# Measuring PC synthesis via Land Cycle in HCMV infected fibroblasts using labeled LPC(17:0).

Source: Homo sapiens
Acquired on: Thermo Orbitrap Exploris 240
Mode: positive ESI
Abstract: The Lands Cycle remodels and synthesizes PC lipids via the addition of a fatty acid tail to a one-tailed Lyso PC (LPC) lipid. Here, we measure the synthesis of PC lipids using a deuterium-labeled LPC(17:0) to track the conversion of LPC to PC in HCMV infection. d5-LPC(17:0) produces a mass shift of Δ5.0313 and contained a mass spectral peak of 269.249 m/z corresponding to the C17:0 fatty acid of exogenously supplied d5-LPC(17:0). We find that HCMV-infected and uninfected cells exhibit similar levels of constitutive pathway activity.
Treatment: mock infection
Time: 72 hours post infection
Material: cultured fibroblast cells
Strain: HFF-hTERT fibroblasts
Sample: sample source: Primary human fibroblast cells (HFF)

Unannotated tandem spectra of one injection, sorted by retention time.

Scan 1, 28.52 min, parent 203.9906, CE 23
86.063: 108
88.978: 118
202.089: 188
203.991: 1000

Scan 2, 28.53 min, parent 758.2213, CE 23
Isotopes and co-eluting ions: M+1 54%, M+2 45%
80.948: 100
149.045: 87
167.055: 75
202.089: 80
221.085: 179
225.043: 69
239.095: 198
243.788: 58
264.300: 62
281.051: 500
295.103: 58
295.157: 53
299.062: 1000
301.828: 50
341.018: 80
355.069: 464
359.028: 411
415.037: 444
429.089: 785
475.007: 54
490.934: 50
503.107: 605
519.626: 48
714.697: 55
758.223: 86

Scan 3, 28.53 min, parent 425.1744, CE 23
52.988: 246
57.896: 248
202.089: 526
217.172: 312
228.972: 405
282.297: 286
359.848: 262
425.175: 1000

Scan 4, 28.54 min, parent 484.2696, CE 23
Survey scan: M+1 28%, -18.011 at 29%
92.982: 130
154.046: 140
155.903: 143
171.883: 136
183.123: 131
202.078: 1000
213.871: 158
228.967: 517

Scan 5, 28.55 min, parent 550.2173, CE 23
69.951: 191
96.979: 175
101.893: 159
169.038: 199
202.078: 1000
228.964: 174

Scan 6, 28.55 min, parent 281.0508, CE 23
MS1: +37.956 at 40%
83.883: 183
88.978: 220
123.124: 192
202.078: 1000
225.847: 183
243.988: 245
281.051: 266

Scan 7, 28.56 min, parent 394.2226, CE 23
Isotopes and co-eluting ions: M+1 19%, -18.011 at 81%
88.978: 278
100.007: 159
104.883: 171
156.831: 154
171.850: 175
202.078: 1000

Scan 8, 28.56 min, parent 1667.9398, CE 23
186.155: 173
202.078: 866
228.957: 369
228.972: 1000
540.750: 196
672.406: 197

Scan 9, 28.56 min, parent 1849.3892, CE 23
151.234: 140
202.078: 1000
203.085: 156
228.960: 151
318.003: 164
970.997: 172
1421.528: 165

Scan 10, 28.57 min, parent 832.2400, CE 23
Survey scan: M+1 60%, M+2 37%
88.978: 96
202.077: 440
225.879: 98
239.094: 221
281.050: 157
292.760: 77
299.062: 322
355.070: 1000
415.037: 168
429.089: 238
463.651: 90
472.850: 76
503.107: 137
539.809: 85

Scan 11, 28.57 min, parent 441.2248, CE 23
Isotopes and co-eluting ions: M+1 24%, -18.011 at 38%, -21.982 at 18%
58.932: 47
61.975: 52
63.031: 43
76.899: 41
84.987: 52
98.021: 43
167.132: 45
202.077: 246
203.083: 56
218.036: 50
228.962: 66
276.288: 43
306.789: 44
344.097: 50
344.401: 39
406.736: 46
441.224: 1000

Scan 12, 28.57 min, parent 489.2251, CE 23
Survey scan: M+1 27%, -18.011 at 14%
79.351: 74
82.466: 76
87.804: 66
90.206: 75
97.522: 70
149.759: 64
170.472: 73
202.078: 409
206.543: 76
228.965: 91
336.426: 80
489.225: 1000
